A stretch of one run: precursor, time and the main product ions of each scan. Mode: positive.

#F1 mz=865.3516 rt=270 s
#1 865.3437:100%
#2 215.7953:10%
#3 583.2807:7%
#4 247.0804:6%
#5 246.9889:5%
#6 257.0487:5%
#7 386.0905:5%
#8 431.1069:5%
#9 201.1698:5%
#10 245.0913:5%
#11 305.1574:5%
#12 521.3064:5%
#13 629.0963:5%
#14 193.0592:5%
#15 304.9607:5%
#16 542.0713:5%
#17 275.0793:4%
#18 411.1910:4%

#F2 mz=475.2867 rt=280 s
#1 475.2870:100%
#2 399.2039:7%
#3 157.0287:7%
#4 189.0446:7%
#5 210.9415:7%
#6 141.0750:7%
#7 159.9846:7%
#8 346.7283:7%
#9 277.1546:6%
#10 429.1233:6%
#11 237.1465:6%
#12 385.0956:6%
#13 353.2045:6%
#14 460.2734:6%
#15 473.3253:6%
#16 139.0668:5%
#17 140.0672:5%
#18 430.2805:5%

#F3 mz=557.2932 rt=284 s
#1 557.2947:100%
#2 117.0921:20%
#3 541.3956:16%
#4 131.0696:15%
#5 221.1431:12%
#6 405.0982:9%
#7 209.1902:8%
#8 115.0756:8%
#9 554.1484:7%
#10 304.8837:7%
#11 349.2597:7%
#12 381.1397:7%
#13 393.2068:7%
#14 195.0065:7%
#15 409.1317:7%
#16 310.2229:6%
#17 520.3397:6%
#18 222.9744:6%

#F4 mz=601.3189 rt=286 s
#1 601.3220:100%
#2 599.2697:20%
#3 539.2461:10%
#4 288.9217:6%
#5 279.1987:6%
#6 528.6024:6%
#7 459.7540:5%
#8 519.2910:5%
#9 535.9482:5%
#10 311.2180:5%
#11 463.8112:5%
#12 274.0326:5%
#13 275.1096:5%
#14 166.0894:5%
#15 245.1566:5%
#16 173.0919:5%
#17 374.7744:5%
#18 95.0864:4%

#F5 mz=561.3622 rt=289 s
#1 561.3602:100%
#2 117.0787:12%
#3 177.0287:11%
#4 183.0294:10%
#5 431.9408:10%
#6 456.6548:9%
#7 132.0885:9%
#8 336.0828:9%
#9 421.2234:9%
#10 207.9542:8%
#11 299.0678:8%
#12 537.1400:8%
#13 165.0228:8%
#14 450.7999:8%
#15 495.0311:8%
#16 559.1050:8%
#17 132.9571:8%
#18 463.2613:8%

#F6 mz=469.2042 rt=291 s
#1 469.2045:100%
#2 147.1176:17%
#3 409.1851:14%
#4 467.2169:10%
#5 347.1863:6%
#6 91.0527:5%
#7 148.1196:5%
#8 225.1492:4%
#9 94.0616:4%
#10 369.2300:4%
#11 331.4002:4%
#12 147.0945:4%
#13 119.0917:3%
#14 212.9028:3%
#15 350.1680:3%
#16 105.0676:3%
#17 169.1268:3%
#18 213.1293:3%

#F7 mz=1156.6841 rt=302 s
#1 1156.6842:100%
#2 212.1628:39%
#3 538.3219:38%
#4 425.2390:32%
#5 443.2543:25%
#6 415.2589:21%
#7 356.2174:17%
#8 541.2895:17%
#9 945.5500:16%
#10 343.1356:15%
#11 444.2591:15%
#12 669.4265:15%
#13 601.3815:15%
#14 946.5258:15%
#15 488.2670:14%
#16 556.3170:14%
#17 281.1900:14%
#18 945.5107:14%

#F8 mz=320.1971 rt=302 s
#1 123.1148:100%
#2 243.1569:33%
#3 181.1614:19%
#4 318.2931:15%
#5 240.7916:13%
#6 296.0294:12%
#7 156.0176:11%
#8 116.0617:9%
#9 183.1357:9%
#10 256.2755:9%
#11 282.0507:9%
#12 81.0708:8%
#13 174.0863:8%
#14 318.1368:8%
#15 244.1599:8%
#16 183.1017:8%
#17 141.1241:7%
#18 204.0694:7%

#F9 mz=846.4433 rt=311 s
#1 415.2126:100%
#2 119.0847:62%
#3 135.0791:51%
#4 432.2428:41%
#5 437.1927:27%
#6 416.2161:25%
#7 281.1346:18%
#8 433.2367:15%
#9 677.8636:6%
#10 282.1367:6%
#11 438.2055:6%
#12 844.5056:6%
#13 262.1253:5%
#14 514.9356:5%
#15 77.0440:5%
#16 230.2464:5%
#17 249.1634:5%
#18 535.1569:5%

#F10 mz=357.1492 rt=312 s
#1 357.1456:100%
#2 314.1921:7%
#3 181.1164:7%
#4 295.2054:6%
#5 98.9885:6%
#6 332.2010:6%
#7 355.2732:6%
#8 321.2103:6%
#9 331.1917:6%
#10 190.9572:6%
#11 134.1021:5%
#12 337.2783:5%
#13 113.0746:5%
#14 186.0578:4%
#15 277.0045:4%
#16 315.1744:4%
#17 165.0924:4%
#18 177.0871:4%

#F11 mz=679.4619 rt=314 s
#1 679.4578:100%
#2 677.2642:10%
#3 207.0935:5%
#4 357.1418:5%
#5 376.1580:5%
#6 199.1244:4%
#7 257.0453:4%
#8 305.7044:4%
#9 676.2959:4%
#10 201.1291:4%
#11 212.1522:4%
#12 273.1522:4%
#13 85.1004:4%
#14 195.1687:4%
#15 229.1401:4%
#16 320.6876:4%
#17 326.0864:4%
#18 344.1281:4%

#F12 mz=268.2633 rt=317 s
#1 268.2643:100%
#2 98.9859:34%
#3 99.9868:12%
#4 211.2054:8%
#5 223.2456:8%
#6 100.9867:7%
#7 85.0976:7%
#8 155.1212:6%
#9 101.0015:6%

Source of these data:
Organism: Homo sapiens
MS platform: maXis impact HD
Material: stool (fecal swab)
Extract: 90% ethanol-water
Method: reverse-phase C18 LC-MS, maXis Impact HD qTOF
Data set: American Gut Phase 1 - Metabolomics
MassIVE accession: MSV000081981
